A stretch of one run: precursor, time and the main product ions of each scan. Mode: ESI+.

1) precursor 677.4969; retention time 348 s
87.038 ... 17; 99.077 ... 27; 108.083 ... 81; 115.075 ... 15; 117.088 ... 86; 137.103 ... 59; 166.126 ... 30; 175.131 ... 83; 195.149 ... 33; 204.153 ... 39; 224.167 ... 16; 233.177 ... 56; 262.195 ... 24; 291.215 ... 36; 337.104 ... 45; 338.110 ... 14; 349.264 ... 20; 365.138 ... 100; 366.142 ... 27; 367.281 ... 15; 675.436 ... 16; 675.487 ... 19

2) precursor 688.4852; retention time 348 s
117.088 ... 64; 157.103 ... 45; 175.131 ... 44; 186.124 ... 100; 215.143 ... 75; 233.173 ... 39; 244.169 ... 32; 273.189 ... 52; 302.205 ... 36; 389.254 ... 46; 447.295 ... 44; 503.316 ... 24; 505.331 ... 28; 563.380 ... 49; 621.417 ... 34; 622.413 ... 20; 679.463 ... 25; 685.444 ... 30; 685.487 ... 53; 686.450 ... 93; 686.946 ... 67; 688.484 ... 23

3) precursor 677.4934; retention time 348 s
87.040 ... 16; 99.076 ... 17; 101.092 ... 18; 108.083 ... 26; 115.072 ... 23; 117.087 ... 47; 137.104 ... 17; 157.121 ... 21; 159.138 ... 8; 166.126 ... 21; 175.130 ... 50; 195.148 ... 11; 204.150 ... 23; 233.175 ... 67; 234.183 ... 9; 262.197 ... 9; 291.217 ... 15; 291.719 ... 11; 337.109 ... 30; 365.135 ... 100; 366.142 ... 20; 483.353 ... 19

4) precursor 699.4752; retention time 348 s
94.886 ... 3; 175.133 ... 2; 223.070 ... 2; 224.129 ... 1; 229.158 ... 1; 233.176 ... 2; 302.209 ... 2; 311.299 ... 2; 503.315 ... 1; 506.333 ... 1; 551.346 ... 2; 675.826 ... 1; 678.282 ... 2; 679.458 ... 1; 686.452 ... 1; 688.986 ... 3; 696.417 ... 1; 696.488 ... 3; 696.557 ... 2; 697.004 ... 3; 697.484 ... 5; 699.476 ... 100

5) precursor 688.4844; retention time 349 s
81.027 ... 21; 99.077 ... 18; 115.072 ... 14; 117.088 ... 26; 157.102 ... 24; 175.130 ... 28; 185.114 ... 18; 186.123 ... 87; 215.145 ... 71; 233.175 ... 27; 244.168 ... 40; 273.186 ... 39; 291.215 ... 11; 302.207 ... 16; 389.252 ... 24; 447.296 ... 20; 505.335 ... 25; 563.379 ... 13; 621.418 ... 13; 685.484 ... 25; 686.452 ... 100; 686.952 ... 81

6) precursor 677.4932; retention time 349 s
87.041 ... 13; 99.077 ... 20; 108.081 ... 44; 115.074 ... 15; 117.087 ... 49; 137.103 ... 35; 157.117 ... 14; 166.127 ... 44; 175.131 ... 71; 195.147 ... 12; 204.154 ... 37; 233.173 ... 53; 262.196 ... 46; 291.218 ... 14; 309.223 ... 12; 337.103 ... 56; 338.110 ... 10; 365.135 ... 100; 366.138 ... 20; 367.268 ... 12; 675.469 ... 16; 675.511 ... 11

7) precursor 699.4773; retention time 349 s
115.072 ... 2; 117.091 ... 1; 175.140 ... 1; 215.157 ... 1; 217.095 ... 1; 233.175 ... 1; 273.187 ... 3; 298.160 ... 1; 331.223 ... 1; 337.102 ... 1; 355.287 ... 1; 389.251 ... 1; 447.308 ... 1; 534.050 ... 1; 563.394 ... 1; 621.427 ... 1; 696.463 ... 1; 696.993 ... 2; 697.488 ... 2; 697.547 ... 1; 697.962 ... 2; 699.476 ... 100

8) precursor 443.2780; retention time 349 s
109.098 ... 5; 135.111 ... 4; 137.128 ... 4; 149.131 ... 7; 161.125 ... 5; 203.179 ... 6; 211.148 ... 5; 217.195 ... 4; 221.190 ... 3; 224.155 ... 3; 235.172 ... 3; 259.034 ... 3; 283.241 ... 3; 355.304 ... 4; 423.369 ... 10; 427.362 ... 6; 428.361 ... 5; 440.389 ... 9; 441.212 ... 4; 441.267 ... 4; 441.374 ... 78; 443.277 ... 100

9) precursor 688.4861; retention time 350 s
99.077 ... 27; 101.091 ... 27; 117.088 ... 46; 175.132 ... 43; 185.115 ... 47; 186.123 ... 100; 214.136 ... 30; 215.146 ... 67; 233.175 ... 30; 244.165 ... 64; 273.188 ... 45; 291.217 ... 25; 302.209 ... 38; 331.213 ... 24; 387.237 ... 33; 389.252 ... 35; 447.292 ... 54; 505.332 ... 45; 563.380 ... 34; 685.479 ... 52; 686.450 ... 57; 686.951 ... 60

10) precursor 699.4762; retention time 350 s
99.077 ... 3; 185.121 ... 1; 187.122 ... 1; 233.174 ... 2; 273.186 ... 3; 390.267 ... 1; 407.265 ... 1; 410.238 ... 1; 427.306 ... 1; 429.281 ... 2; 446.284 ... 1; 447.288 ... 2; 621.414 ... 2; 679.453 ... 1; 688.482 ... 2; 696.499 ... 1; 697.005 ... 4; 697.384 ... 2; 697.424 ... 3; 697.463 ... 4; 697.559 ... 3; 699.475 ... 100

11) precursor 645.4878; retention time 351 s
87.039 ... 3; 95.081 ... 2; 108.082 ... 10; 115.074 ... 4; 117.087 ... 27; 121.011 ... 4; 137.105 ... 7; 157.121 ... 4; 166.127 ... 4; 175.131 ... 15; 195.146 ... 9; 233.178 ... 9; 234.179 ... 4; 291.216 ... 3; 293.212 ... 3; 351.219 ... 2; 425.313 ... 3; 642.428 ... 44; 642.928 ... 25; 643.434 ... 13; 643.928 ... 6; 645.490 ... 100

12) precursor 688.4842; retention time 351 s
81.026 ... 40; 99.077 ... 40; 101.092 ... 39; 115.071 ... 41; 117.088 ... 97; 157.106 ... 32; 175.131 ... 39; 185.116 ... 96; 186.124 ... 100; 214.141 ... 41; 215.142 ... 82; 243.155 ... 49; 244.168 ... 59; 272.179 ... 35; 273.186 ... 45; 311.182 ... 33; 445.277 ... 33; 447.299 ... 39; 505.336 ... 29; 563.372 ... 29; 685.489 ... 83; 686.467 ... 41

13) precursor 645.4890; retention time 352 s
87.041 ... 7; 99.077 ... 7; 108.081 ... 9; 115.073 ... 10; 117.088 ... 41; 135.101 ... 5; 137.104 ... 13; 166.127 ... 15; 175.131 ... 37; 204.153 ... 8; 231.163 ... 4; 233.175 ... 17; 291.212 ... 8; 337.107 ... 9; 641.927 ... 4; 642.431 ... 17; 642.919 ... 12; 643.423 ... 6; 643.461 ... 10; 643.588 ... 5; 643.929 ... 5; 645.491 ... 100

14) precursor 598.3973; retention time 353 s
117.093 ... 7; 155.103 ... 6; 162.913 ... 5; 170.119 ... 8; 182.204 ... 7; 232.139 ... 5; 257.207 ... 6; 281.233 ... 6; 295.118 ... 7; 311.257 ... 5; 397.304 ... 6; 439.351 ... 6; 534.706 ... 5; 543.749 ... 4; 594.914 ... 6; 595.422 ... 15; 595.468 ... 12; 596.188 ... 4; 596.368 ... 4; 596.418 ... 5; 596.716 ... 4; 598.402 ... 100

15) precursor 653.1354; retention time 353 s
108.082 ... 9; 115.072 ... 4; 137.106 ... 9; 157.101 ... 6; 166.127 ... 5; 175.133 ... 13; 185.114 ... 4; 186.118 ... 8; 195.148 ... 7; 196.146 ... 4; 215.150 ... 10; 233.176 ... 5; 234.835 ... 4; 235.159 ... 6; 291.214 ... 4; 337.106 ... 100; 337.170 ... 4; 338.115 ... 15; 447.289 ... 5; 505.333 ... 4; 563.379 ... 5; 621.413 ... 5

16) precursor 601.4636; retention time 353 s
125.086 ... 2; 127.076 ... 2; 130.094 ... 2; 163.109 ... 2; 167.138 ... 3; 169.057 ... 2; 171.100 ... 2; 176.111 ... 2; 185.115 ... 2; 229.998 ... 2; 232.990 ... 2; 263.232 ... 3; 365.132 ... 7; 388.381 ... 2; 478.923 ... 2; 577.143 ... 2; 595.516 ... 2; 598.408 ... 12; 598.903 ... 8; 599.397 ... 7; 599.448 ... 9; 601.462 ... 100

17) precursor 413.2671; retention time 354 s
115.081 ... 2; 121.064 ... 2; 125.132 ... 2; 129.035 ... 1; 135.114 ... 2; 141.091 ... 1; 148.058 ... 1; 219.208 ... 1; 249.150 ... 1; 251.240 ... 1; 301.144 ... 8; 319.159 ... 1; 330.900 ... 1; 355.294 ... 1; 369.363 ... 2; 378.404 ... 2; 396.414 ... 6; 397.343 ... 7; 397.430 ... 1; 411.215 ... 1; 411.348 ... 22; 413.269 ... 100

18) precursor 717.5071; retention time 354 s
87.040 ... 17; 117.088 ... 24; 157.102 ... 22; 175.133 ... 25; 186.123 ... 100; 215.141 ... 37; 233.175 ... 39; 244.164 ... 42; 273.189 ... 35; 302.208 ... 34; 329.199 ... 20; 331.243 ... 16; 389.263 ... 24; 447.292 ... 56; 487.318 ... 24; 505.335 ... 37; 563.378 ... 25; 621.407 ... 20; 679.465 ... 35; 680.456 ... 17; 715.473 ... 20; 715.524 ... 35

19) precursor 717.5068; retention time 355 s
81.026 ... 31; 115.073 ... 22; 117.088 ... 59; 157.105 ... 16; 175.135 ... 40; 186.121 ... 100; 206.139 ... 19; 215.144 ... 81; 233.174 ... 31; 244.166 ... 43; 273.189 ... 53; 302.208 ... 27; 331.227 ... 22; 360.253 ... 17; 389.256 ... 42; 447.297 ... 35; 505.331 ... 23; 563.376 ... 23; 621.422 ... 15; 677.455 ... 16; 679.469 ... 18; 715.489 ... 16

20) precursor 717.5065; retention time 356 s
101.093 ... 44; 117.089 ... 72; 157.102 ... 46; 157.123 ... 30; 175.134 ... 48; 186.125 ... 96; 214.138 ... 30; 215.144 ... 82; 233.175 ... 69; 244.165 ... 100; 273.187 ... 58; 291.214 ... 21; 302.210 ... 55; 360.249 ... 26; 389.254 ... 51; 447.294 ... 70; 505.333 ... 28; 563.381 ... 48; 619.403 ... 31; 621.426 ... 39; 679.461 ... 36; 715.542 ... 27

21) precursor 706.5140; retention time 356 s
87.038 ... 16; 108.083 ... 100; 115.072 ... 22; 117.088 ... 94; 137.104 ... 48; 157.118 ... 29; 166.127 ... 61; 175.132 ... 67; 176.137 ... 15; 195.148 ... 31; 204.152 ... 26; 224.161 ... 16; 233.175 ... 86; 234.177 ... 24; 262.193 ... 21; 309.232 ... 15; 337.106 ... 18; 365.137 ... 45; 702.949 ... 45; 703.470 ... 31; 703.529 ... 42; 704.520 ... 24

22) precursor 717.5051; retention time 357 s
99.078 ... 34; 115.073 ... 26; 117.088 ... 67; 157.102 ... 22; 157.123 ... 23; 175.130 ... 39; 185.118 ... 32; 186.124 ... 83; 215.145 ... 100; 233.173 ... 50; 235.165 ... 27; 244.165 ... 87; 273.188 ... 58; 302.207 ... 48; 331.229 ... 34; 387.240 ... 22; 389.257 ... 39; 447.294 ... 36; 505.334 ... 42; 563.372 ... 30; 621.415 ... 39; 679.459 ... 28

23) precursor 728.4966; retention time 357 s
99.076 ... 2; 175.135 ... 1; 215.142 ... 1; 233.175 ... 2; 244.173 ... 1; 273.190 ... 1; 293.217 ... 1; 302.211 ... 2; 337.103 ... 2; 389.251 ... 2; 447.291 ... 1; 679.459 ... 1; 685.434 ... 1; 688.525 ... 1; 718.002 ... 1; 724.978 ... 2; 725.481 ... 3; 725.561 ... 1; 726.018 ... 2; 726.447 ... 1; 726.522 ... 3; 728.497 ... 100

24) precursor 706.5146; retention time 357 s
99.077 ... 23; 101.092 ... 24; 108.082 ... 39; 115.072 ... 35; 117.088 ... 74; 137.104 ... 49; 157.121 ... 22; 166.127 ... 29; 175.131 ... 100; 176.137 ... 11; 195.149 ... 25; 204.153 ... 54; 233.174 ... 67; 262.196 ... 37; 291.216 ... 31; 365.135 ... 47; 367.270 ... 12; 425.315 ... 11; 483.357 ... 13; 703.458 ... 24; 703.535 ... 100; 704.537 ... 36

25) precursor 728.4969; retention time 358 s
87.039 ... 1; 89.055 ... 1; 99.073 ... 1; 117.092 ... 1; 175.135 ... 2; 186.124 ... 1; 273.190 ... 2; 329.306 ... 1; 337.099 ... 2; 360.254 ... 1; 389.253 ... 1; 447.294 ... 3; 563.374 ... 1; 621.430 ... 2; 724.969 ... 3; 725.466 ... 2; 725.561 ... 3; 725.985 ... 1; 726.527 ... 4; 726.613 ... 1; 726.985 ... 1; 728.497 ... 100

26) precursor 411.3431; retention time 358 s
83.083 ... 3; 109.098 ... 4; 137.093 ... 3; 147.116 ... 4; 149.152 ... 3; 150.109 ... 3; 164.072 ... 3; 175.109 ... 3; 176.152 ... 3; 177.168 ... 4; 213.152 ... 3; 238.111 ... 3; 239.153 ... 3; 257.195 ... 3; 282.274 ... 3; 378.402 ... 3; 391.968 ... 3; 394.248 ... 4; 395.363 ... 6; 396.430 ... 4; 409.322 ... 7; 411.345 ... 100

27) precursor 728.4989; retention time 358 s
115.070 ... 3; 157.092 ... 2; 159.140 ... 1; 175.132 ... 2; 215.147 ... 2; 243.163 ... 2; 244.167 ... 2; 273.182 ... 2; 337.103 ... 2; 397.380 ... 3; 423.364 ... 2; 503.351 ... 1; 677.898 ... 1; 718.013 ... 2; 724.967 ... 2; 725.499 ... 4; 726.026 ... 3; 726.219 ... 1; 726.489 ... 3; 726.567 ... 3; 726.731 ... 1; 728.498 ... 100

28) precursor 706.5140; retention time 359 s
99.076 ... 18; 101.092 ... 9; 108.083 ... 31; 115.073 ... 11; 117.089 ... 22; 137.104 ... 22; 146.109 ... 5; 157.120 ... 11; 175.131 ... 29; 195.145 ... 12; 204.155 ... 24; 233.174 ... 30; 262.192 ... 10; 262.705 ... 5; 291.213 ... 13; 337.106 ... 6; 365.101 ... 6; 365.135 ... 36; 366.140 ... 6; 483.363 ... 7; 703.535 ... 100; 704.539 ... 58

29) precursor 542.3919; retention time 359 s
81.028 ... 53; 115.108 ... 56; 117.087 ... 18; 131.066 ... 14; 173.154 ... 92; 185.131 ... 100; 214.155 ... 56; 231.197 ... 20; 233.173 ... 23; 243.181 ... 13; 249.183 ... 14; 254.134 ... 12; 270.144 ... 16; 272.193 ... 31; 282.302 ... 27; 283.280 ... 20; 311.218 ... 21; 372.236 ... 18; 485.357 ... 15; 539.364 ... 21; 539.424 ... 20; 539.539 ... 56

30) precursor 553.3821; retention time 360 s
115.112 ... 3; 173.121 ... 2; 183.098 ... 1; 211.090 ... 2; 224.176 ... 1; 231.191 ... 2; 289.239 ... 2; 297.246 ... 1; 300.161 ... 1; 320.202 ... 2; 471.363 ... 2; 491.239 ... 2; 535.521 ... 1; 545.547 ... 2; 546.606 ... 2; 550.383 ... 2; 550.471 ... 2; 550.629 ... 43; 551.334 ... 3; 551.418 ... 5; 551.633 ... 19; 553.382 ... 100

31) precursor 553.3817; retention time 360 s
99.073 ... 2; 109.096 ... 4; 115.112 ... 2; 173.163 ... 2; 214.154 ... 2; 237.114 ... 2; 243.206 ... 3; 294.246 ... 3; 298.352 ... 4; 316.302 ... 3; 471.372 ... 3; 546.266 ... 3; 548.675 ... 2; 550.308 ... 2; 550.381 ... 4; 550.432 ... 7; 550.527 ... 3; 550.629 ... 72; 551.345 ... 3; 551.386 ... 6; 551.630 ... 22; 553.382 ... 100

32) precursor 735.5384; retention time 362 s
87.040 ... 8; 99.076 ... 10; 108.084 ... 24; 115.070 ... 10; 117.087 ... 15; 137.105 ... 12; 145.119 ... 34; 157.104 ... 7; 157.123 ... 8; 175.131 ... 20; 195.150 ... 7; 204.153 ... 15; 217.178 ... 11; 233.174 ... 23; 262.199 ... 25; 269.245 ... 7; 289.240 ... 13; 291.213 ... 12; 337.098 ... 14; 732.528 ... 8; 732.563 ... 11; 733.544 ... 100

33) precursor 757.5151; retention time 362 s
117.086 ... 9; 137.104 ... 3; 162.909 ... 4; 175.141 ... 5; 215.148 ... 5; 234.175 ... 3; 291.216 ... 4; 309.240 ... 4; 326.174 ... 3; 331.194 ... 5; 740.594 ... 3; 753.538 ... 5; 753.604 ... 6; 754.532 ... 5; 754.592 ... 5; 754.653 ... 4; 754.986 ... 4; 755.023 ... 4; 755.519 ... 6; 755.568 ... 12; 755.608 ... 24; 757.520 ... 100

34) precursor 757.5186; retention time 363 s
99.073 ... 2; 115.074 ... 5; 117.087 ... 4; 153.055 ... 2; 165.091 ... 3; 175.134 ... 3; 206.142 ... 3; 215.142 ... 2; 285.238 ... 2; 291.221 ... 2; 293.227 ... 2; 327.143 ... 2; 337.103 ... 4; 504.273 ... 2; 505.337 ... 2; 621.411 ... 2; 746.531 ... 4; 754.523 ... 3; 755.057 ... 3; 755.546 ... 9; 755.599 ... 11; 757.520 ... 100

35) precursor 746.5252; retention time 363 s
99.078 ... 20; 115.072 ... 28; 117.088 ... 60; 157.104 ... 22; 175.128 ... 26; 186.124 ... 100; 215.144 ... 69; 233.173 ... 43; 244.169 ... 53; 273.185 ... 38; 302.208 ... 32; 360.247 ... 18; 389.258 ... 24; 447.294 ... 44; 505.341 ... 19; 506.338 ... 17; 563.373 ... 45; 621.415 ... 29; 680.455 ... 20; 737.490 ... 32; 743.509 ... 21; 743.554 ... 37

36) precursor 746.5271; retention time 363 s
87.041 ... 21; 117.087 ... 75; 157.100 ... 45; 157.120 ... 48; 175.132 ... 58; 186.122 ... 88; 197.116 ... 25; 206.140 ... 22; 214.135 ... 23; 215.145 ... 100; 233.173 ... 51; 244.167 ... 93; 273.191 ... 61; 302.208 ... 76; 331.228 ... 24; 389.254 ... 27; 447.297 ... 55; 505.338 ... 51; 563.377 ... 46; 621.418 ... 24; 679.464 ... 23; 737.506 ... 28

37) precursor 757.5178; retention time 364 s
99.079 ... 1; 117.090 ... 3; 118.094 ... 1; 159.135 ... 1; 175.138 ... 2; 186.121 ... 2; 215.142 ... 1; 233.172 ... 1; 273.192 ... 1; 389.254 ... 1; 505.335 ... 1; 563.373 ... 3; 564.386 ... 1; 621.407 ... 1; 641.247 ... 1; 754.498 ... 1; 754.654 ... 1; 755.043 ... 6; 755.163 ... 1; 755.553 ... 4; 755.600 ... 4; 757.517 ... 100

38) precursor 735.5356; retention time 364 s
99.077 ... 32; 101.093 ... 25; 108.083 ... 53; 115.074 ... 36; 117.087 ... 88; 133.076 ... 11; 137.104 ... 47; 157.121 ... 27; 166.125 ... 21; 175.131 ... 90; 176.132 ... 14; 195.147 ... 29; 204.154 ... 82; 222.134 ... 11; 224.172 ... 16; 233.174 ... 100; 262.198 ... 31; 291.216 ... 53; 291.719 ... 13; 349.259 ... 31; 425.310 ... 12; 483.354 ... 23

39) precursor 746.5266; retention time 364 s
99.077 ... 28; 101.091 ... 26; 115.072 ... 28; 117.088 ... 68; 157.121 ... 30; 175.132 ... 48; 185.116 ... 24; 186.122 ... 100; 215.144 ... 93; 233.176 ... 34; 244.165 ... 58; 273.186 ... 71; 302.210 ... 47; 302.717 ... 18; 331.223 ... 33; 389.251 ... 33; 447.293 ... 44; 448.301 ... 18; 505.332 ... 36; 563.383 ... 32; 621.421 ... 22; 679.459 ... 32

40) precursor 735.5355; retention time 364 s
87.041 ... 16; 99.077 ... 46; 101.092 ... 48; 108.083 ... 100; 115.072 ... 37; 117.088 ... 76; 118.091 ... 13; 137.104 ... 60; 157.120 ... 49; 158.124 ... 14; 166.127 ... 32; 175.133 ... 87; 195.147 ... 19; 204.152 ... 70; 231.163 ... 20; 233.176 ... 95; 262.195 ... 62; 291.218 ... 54; 291.721 ... 24; 349.260 ... 20; 367.270 ... 22; 425.303 ... 15

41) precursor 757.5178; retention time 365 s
108.078 ... 1; 115.071 ... 2; 117.089 ... 1; 157.101 ... 2; 159.135 ... 1; 175.131 ... 1; 185.118 ... 1; 233.175 ... 1; 274.195 ... 1; 331.218 ... 1; 360.260 ... 1; 389.258 ... 2; 445.230 ... 1; 447.292 ... 1; 505.333 ... 2; 563.379 ... 1; 680.465 ... 1; 747.027 ... 1; 755.039 ... 4; 755.549 ... 4; 755.591 ... 5; 757.517 ... 100

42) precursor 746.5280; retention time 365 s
81.025 ... 28; 101.092 ... 29; 117.089 ... 51; 157.100 ... 41; 157.119 ... 34; 175.130 ... 54; 186.123 ... 79; 215.146 ... 90; 233.175 ... 57; 244.167 ... 77; 273.186 ... 100; 291.218 ... 27; 302.209 ... 55; 331.223 ... 25; 389.254 ... 44; 445.280 ... 26; 447.293 ... 39; 505.335 ... 69; 563.374 ... 43; 679.455 ... 31; 737.494 ... 28; 738.507 ... 24

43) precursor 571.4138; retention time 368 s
81.026 ... 53; 115.108 ... 100; 117.089 ... 35; 173.153 ... 64; 175.131 ... 27; 185.132 ... 33; 214.157 ... 36; 231.195 ... 36; 233.174 ... 17; 243.174 ... 21; 272.193 ... 21; 280.265 ... 16; 291.217 ... 12; 301.220 ... 11; 429.280 ... 17; 485.346 ... 21; 487.329 ... 15; 534.487 ... 11; 545.370 ... 11; 552.498 ... 24; 553.498 ... 17; 569.443 ... 68

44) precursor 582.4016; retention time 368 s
85.055 ... 2; 108.090 ... 2; 137.065 ... 2; 161.138 ... 1; 173.152 ... 3; 218.207 ... 1; 223.195 ... 2; 243.174 ... 1; 255.155 ... 1; 272.199 ... 3; 276.157 ... 2; 277.213 ... 2; 339.121 ... 1; 381.129 ... 1; 381.694 ... 2; 544.518 ... 1; 558.001 ... 2; 565.515 ... 1; 579.434 ... 2; 579.916 ... 2; 580.415 ... 2; 582.404 ... 100

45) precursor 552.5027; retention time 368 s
111.113 ... 2; 123.080 ... 2; 124.088 ... 4; 201.165 ... 3; 209.074 ... 2; 258.928 ... 2; 263.238 ... 6; 280.264 ... 8; 295.233 ... 2; 298.343 ... 5; 301.240 ... 3; 307.254 ... 2; 314.262 ... 3; 337.100 ... 4; 471.368 ... 10; 472.377 ... 4; 475.305 ... 2; 523.360 ... 3; 549.405 ... 2; 549.448 ... 3; 550.518 ... 3; 550.629 ... 100

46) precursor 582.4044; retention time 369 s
125.064 ... 1; 173.153 ... 2; 185.130 ... 1; 197.129 ... 1; 214.153 ... 2; 241.124 ... 1; 260.234 ... 1; 279.243 ... 1; 299.052 ... 1; 299.269 ... 1; 341.295 ... 1; 397.358 ... 1; 423.190 ... 1; 544.424 ... 1; 558.023 ... 3; 561.504 ... 3; 562.507 ... 1; 579.415 ... 3; 579.912 ... 2; 580.370 ... 1; 580.433 ... 3; 582.403 ... 100

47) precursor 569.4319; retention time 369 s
81.026 ... 55; 115.109 ... 36; 117.090 ... 35; 149.098 ... 12; 173.153 ... 100; 174.151 ... 16; 175.125 ... 15; 185.131 ... 42; 214.154 ... 69; 231.193 ... 64; 232.197 ... 18; 243.178 ... 18; 282.293 ... 13; 291.222 ... 15; 311.221 ... 20; 330.295 ... 13; 340.225 ... 14; 421.237 ... 16; 427.313 ... 17; 495.411 ... 16; 566.487 ... 16; 566.563 ... 23

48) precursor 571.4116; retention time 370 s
81.026 ... 33; 115.109 ... 64; 117.089 ... 47; 123.114 ... 12; 134.121 ... 9; 173.153 ... 100; 174.148 ... 15; 175.128 ... 14; 185.133 ... 42; 214.154 ... 70; 215.158 ... 17; 231.191 ... 18; 232.200 ... 10; 243.175 ... 34; 249.211 ... 16; 272.202 ... 14; 289.236 ... 12; 311.252 ... 11; 485.345 ... 13; 568.513 ... 10; 569.442 ... 60; 571.414 ... 20

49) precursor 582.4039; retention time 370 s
113.132 ... 2; 155.185 ... 2; 162.096 ... 2; 215.122 ... 2; 227.162 ... 2; 243.180 ... 2; 260.240 ... 2; 283.174 ... 2; 327.251 ... 4; 333.964 ... 2; 361.309 ... 2; 371.266 ... 2; 451.289 ... 2; 475.993 ... 3; 505.335 ... 3; 558.016 ... 3; 561.043 ... 2; 566.520 ... 3; 571.418 ... 2; 579.453 ... 3; 580.424 ... 3; 582.403 ... 100

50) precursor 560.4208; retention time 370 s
101.089 ... 15; 108.083 ... 10; 115.070 ... 20; 115.110 ... 35; 117.089 ... 100; 155.107 ... 10; 173.155 ... 19; 175.136 ... 52; 176.138 ... 11; 211.093 ... 9; 217.120 ... 10; 233.139 ... 9; 233.175 ... 50; 265.218 ... 9; 283.271 ... 9; 291.218 ... 11; 321.165 ... 9; 455.019 ... 9; 511.092 ... 9; 541.448 ... 11; 551.363 ... 12; 558.422 ... 12

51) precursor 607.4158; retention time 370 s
123.074 ... 3; 133.082 ... 3; 166.127 ... 3; 187.124 ... 3; 213.119 ... 3; 262.254 ... 5; 265.145 ... 4; 305.251 ... 3; 349.253 ... 3; 366.141 ... 5; 460.039 ... 3; 473.298 ... 3; 482.185 ... 4; 522.424 ... 4; 587.932 ... 3; 604.406 ... 4; 604.449 ... 5; 604.487 ... 6; 605.300 ... 3; 605.438 ... 16; 605.475 ... 10; 607.419 ... 100

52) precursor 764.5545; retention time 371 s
99.077 ... 32; 108.083 ... 55; 115.073 ... 28; 117.090 ... 41; 137.104 ... 56; 157.116 ... 17; 175.132 ... 58; 186.121 ... 20; 204.152 ... 14; 233.174 ... 100; 271.201 ... 14; 291.210 ... 11; 291.721 ... 12; 337.109 ... 14; 347.250 ... 11; 349.255 ... 12; 367.265 ... 24; 407.307 ... 12; 483.355 ... 16; 761.574 ... 32; 762.572 ... 14; 762.629 ... 11

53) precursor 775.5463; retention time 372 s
101.094 ... 23; 115.071 ... 22; 117.087 ... 41; 157.119 ... 28; 175.131 ... 43; 185.117 ... 23; 186.124 ... 68; 215.146 ... 48; 233.175 ... 46; 244.166 ... 89; 273.186 ... 100; 302.208 ... 46; 302.712 ... 25; 331.230 ... 21; 337.100 ... 25; 360.248 ... 21; 389.249 ... 25; 447.291 ... 56; 505.331 ... 35; 563.374 ... 37; 621.421 ... 32; 772.531 ... 24

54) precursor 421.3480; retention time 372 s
85.098 ... 14; 127.146 ... 17; 139.112 ... 5; 148.993 ... 5; 149.022 ... 53; 159.111 ... 5; 167.031 ... 15; 171.126 ... 6; 173.129 ... 14; 174.150 ... 7; 187.149 ... 5; 191.181 ... 9; 217.158 ... 100; 217.196 ... 8; 265.204 ... 6; 271.235 ... 5; 293.178 ... 13; 365.756 ... 6; 386.392 ... 5; 419.246 ... 5; 419.307 ... 7; 421.352 ... 83

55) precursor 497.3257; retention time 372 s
81.066 ... 15; 98.099 ... 8; 173.075 ... 7; 181.084 ... 7; 193.156 ... 7; 227.185 ... 7; 237.248 ... 10; 242.207 ... 7; 243.204 ... 7; 282.898 ... 7; 308.342 ... 8; 314.307 ... 7; 349.204 ... 7; 368.998 ... 8; 381.970 ... 7; 475.406 ... 9; 481.136 ... 7; 494.566 ... 94; 494.850 ... 10; 495.572 ... 46; 495.807 ... 7; 497.320 ... 100

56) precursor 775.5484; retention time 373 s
87.039 ... 26; 99.076 ... 32; 101.092 ... 30; 115.072 ... 43; 117.088 ... 45; 157.120 ... 25; 175.131 ... 66; 185.115 ... 31; 186.122 ... 73; 206.140 ... 36; 215.144 ... 100; 233.175 ... 41; 244.164 ... 61; 273.186 ... 77; 302.209 ... 44; 302.715 ... 27; 331.226 ... 30; 360.253 ... 29; 447.290 ... 42; 505.332 ... 28; 563.379 ... 43; 619.401 ... 28

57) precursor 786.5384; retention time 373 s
117.087 ... 1; 157.120 ... 2; 175.134 ... 2; 186.119 ... 2; 302.210 ... 2; 365.136 ... 4; 389.251 ... 3; 418.299 ... 1; 447.293 ... 2; 505.344 ... 2; 621.424 ... 1; 679.461 ... 2; 737.496 ... 2; 782.613 ... 2; 783.538 ... 6; 783.601 ... 3; 783.869 ... 4; 784.055 ... 3; 784.209 ... 6; 784.558 ... 7; 784.964 ... 1; 786.537 ... 100

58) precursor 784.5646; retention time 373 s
117.089 ... 53; 156.093 ... 36; 175.132 ... 45; 186.117 ... 34; 242.194 ... 27; 243.161 ... 54; 262.194 ... 29; 313.200 ... 48; 365.139 ... 90; 389.246 ... 29; 505.338 ... 28; 563.378 ... 61; 621.434 ... 29; 679.457 ... 66; 735.476 ... 30; 781.206 ... 38; 781.517 ... 30; 781.614 ... 97; 782.474 ... 32; 782.578 ... 54; 782.620 ... 91; 784.553 ... 100

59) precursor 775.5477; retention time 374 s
99.076 ... 24; 101.093 ... 33; 115.070 ... 31; 117.089 ... 54; 157.101 ... 40; 175.132 ... 65; 185.117 ... 30; 186.123 ... 76; 215.145 ... 82; 233.175 ... 49; 244.166 ... 78; 273.186 ... 100; 302.209 ... 55; 331.227 ... 31; 389.255 ... 22; 447.294 ... 43; 505.334 ... 39; 506.334 ... 22; 563.378 ... 36; 621.419 ... 37; 679.467 ... 29; 737.498 ... 26

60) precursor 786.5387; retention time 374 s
175.130 ... 1; 186.122 ... 2; 302.207 ... 1; 331.224 ... 1; 360.254 ... 1; 365.138 ... 3; 389.258 ... 2; 447.288 ... 1; 563.379 ... 1; 621.409 ... 2; 679.451 ... 1; 737.501 ... 1; 775.538 ... 1; 782.615 ... 1; 783.540 ... 3; 783.596 ... 3; 783.873 ... 2; 784.057 ... 5; 784.196 ... 3; 784.562 ... 4; 784.866 ... 1; 786.539 ... 100

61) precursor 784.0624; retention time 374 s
87.039 ... 25; 115.073 ... 19; 117.088 ... 18; 157.122 ... 30; 186.124 ... 22; 233.167 ... 15; 244.165 ... 25; 273.193 ... 14; 313.196 ... 14; 331.219 ... 14; 365.136 ... 36; 389.254 ... 20; 447.290 ... 25; 554.865 ... 15; 563.371 ... 14; 619.394 ... 14; 621.420 ... 27; 666.319 ... 13; 679.464 ... 20; 781.620 ... 61; 782.220 ... 15; 784.058 ... 100

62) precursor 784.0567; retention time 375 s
101.093 ... 21; 117.089 ... 18; 157.104 ... 14; 157.121 ... 22; 175.129 ... 14; 186.123 ... 23; 233.178 ... 25; 273.187 ... 51; 302.211 ... 26; 365.135 ... 52; 389.253 ... 19; 505.337 ... 31; 563.382 ... 19; 564.388 ... 15; 621.419 ... 29; 679.455 ... 21; 737.501 ... 17; 775.545 ... 16; 781.529 ... 23; 781.567 ... 27; 781.614 ... 100; 784.055 ... 87

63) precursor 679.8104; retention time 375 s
175.129 ... 4; 177.115 ... 5; 186.124 ... 8; 233.175 ... 3; 244.161 ... 4; 247.822 ... 3; 337.103 ... 42; 338.107 ... 5; 365.136 ... 100; 366.131 ... 18; 367.141 ... 5; 402.955 ... 4; 409.767 ... 8; 447.288 ... 4; 468.325 ... 5; 505.331 ... 5; 525.360 ... 4; 553.873 ... 4; 561.363 ... 6; 677.114 ... 5; 677.450 ... 8; 677.771 ... 4

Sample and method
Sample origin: Homo sapiens
Instrument: maXis
Clinical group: healthy
Material: skin
Study: DrugMetabolism
Repository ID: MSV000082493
